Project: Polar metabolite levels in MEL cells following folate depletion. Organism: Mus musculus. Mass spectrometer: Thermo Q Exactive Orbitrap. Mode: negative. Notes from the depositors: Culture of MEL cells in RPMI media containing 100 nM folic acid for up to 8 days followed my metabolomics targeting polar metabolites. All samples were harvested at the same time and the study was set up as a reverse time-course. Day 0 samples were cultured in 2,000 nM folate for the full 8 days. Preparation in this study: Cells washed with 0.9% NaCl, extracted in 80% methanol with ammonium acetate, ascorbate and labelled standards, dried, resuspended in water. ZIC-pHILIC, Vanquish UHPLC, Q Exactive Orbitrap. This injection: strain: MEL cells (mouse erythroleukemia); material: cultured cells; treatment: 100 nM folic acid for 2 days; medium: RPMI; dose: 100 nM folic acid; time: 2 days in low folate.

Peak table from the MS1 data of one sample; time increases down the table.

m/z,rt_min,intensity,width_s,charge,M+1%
194.953,18.66,8.2e4,95,-,-
316.895,18.66,3.6e4,39,-,-
234.946,18.68,4.3e4,34,-,-
482.826,18.68,3.2e4,12,-,-
335.884,18.68,2.9e4,8,-,-
84.009,18.71,2.8e5,6,-,-
441.848,18.71,3.9e4,9,-,-
388.866,18.71,3.6e4,8,-,-
576.805,18.76,3.8e4,10,-,-
384.878,18.76,3.3e4,6,-,-
523.821,18.78,4.4e4,12,-,-
620.788,18.78,3.3e4,7,-,-
108.046,18.78,2.9e4,27,-,-
640.784,18.78,2.9e4,6,-,-
101.025,18.81,3.2e5,33,-,-
136.041,18.81,1.3e5,162,-,-
788.740,18.81,6.1e4,7,-,-
609.793,18.81,6.0e4,9,-,-
123.057,18.81,5.5e4,199,-,-
139.052,18.81,4.4e4,167,-,-
128.036,18.83,4.3e5,62,-,-
156.944,18.83,3.9e5,23,-,-
134.986,18.83,2.5e5,20,-,-
138.942,18.83,8.9e4,25,-,-
160.965,18.83,6.3e4,19,-,-
292.909,18.83,5.4e4,10,-,-
715.758,18.83,5.1e4,7,-,-
140.966,18.83,4.7e4,12,-,-
127.052,18.83,4.2e4,342,-,-
178.976,18.85,7.4e4,15,-,-
122.025,18.85,7.3e4,477,-,-
113.036,18.85,6.5e4,339,-,-
644.789,18.85,4.7e4,7,-,-
137.025,18.85,4.3e4,62,-,-
158.945,18.85,4.2e4,9,-,-
91.040,18.85,4.0e4,293,-,-
91.639,18.85,3.3e4,6,-,-
266.930,18.88,4.2e5,49,-,-
117.020,18.88,2.5e5,37,-,-
100.982,18.88,1.8e5,10,-,-
226.937,18.88,4.4e4,9,-,-
124.972,18.90,3.0e5,9,-,-
310.878,18.90,1.0e5,26,-,-
82.975,18.93,3.1e5,11,-,-
412.887,18.93,9.4e4,13,-,-
503.825,18.93,6.6e4,13,-,-
100.983,18.95,2.3e5,13,-,-
944.361,18.95,1.2e5,16,-,-
373.886,18.95,1.1e5,9,-,-
228.923,18.97,3.4e5,7,-,-
478.859,18.97,2.1e5,36,-,-
540.821,18.97,7.6e4,10,-,-
250.940,18.97,6.6e4,11,-,-
125.036,18.97,6.2e4,43,-,-
129.020,19.00,4.3e5,21,-,-
372.895,19.00,3.4e5,41,-,-
306.923,19.00,2.8e5,41,-,-
332.902,19.00,2.2e5,46,-,-
355.874,19.00,9.9e4,10,-,-
112.988,19.00,9.4e4,7,-,-
258.910,19.00,7.8e4,14,-,-
122.972,19.02,5.4e5,34,-,-
228.942,19.02,4.5e5,33,-,-
256.927,19.02,2.6e5,20,-,-
294.918,19.02,2.1e5,31,-,-
180.927,19.02,2.1e5,31,-,-
328.880,19.02,2.0e5,46,-,-
188.852,19.02,1.7e5,31,-,-
100.952,19.02,1.3e5,10,-,-
124.041,19.02,1.3e5,298,-,-
293.920,19.02,1.3e5,30,-,-
394.853,19.02,1.2e5,17,-,-
825.399,19.04,3.4e5,24,-,-
620.816,19.04,2.6e5,26,-,-
931.029,19.04,2.2e5,14,-,-
384.877,19.04,1.8e5,28,-,-
296.919,19.04,1.5e5,13,-,-
253.928,19.04,9.9e4,13,-,-
188.948,19.07,6.0e5,14,-,-
648.122,19.07,3.3e5,18,-,-
334.918,19.07,3.0e5,17,-,-
211.953,19.07,2.9e5,23,-,-
124.002,19.07,2.5e5,31,-,-
313.919,19.07,2.1e5,30,-,-
673.800,19.07,1.9e5,24,-,-
244.964,19.07,1.7e5,31,-,-
909.374,19.07,1.6e5,24,-,-
611.803,19.07,1.6e5,13,-,-
286.891,19.07,1.5e5,27,-,-
591.805,19.07,1.2e5,10,-,-
122.973,19.09,5.8e5,34,-,-
931.699,19.09,5.6e5,21,-,-
294.922,19.09,3.9e5,28,-,-
767.754,19.09,3.9e5,11,-,-
449.863,19.09,3.5e5,18,-,-
789.745,19.09,3.3e5,23,-,-
951.197,19.09,3.1e5,10,-,-
548.830,19.09,3.0e5,24,-,-
168.962,19.09,2.9e5,33,-,-
333.900,19.09,2.9e5,30,-,-
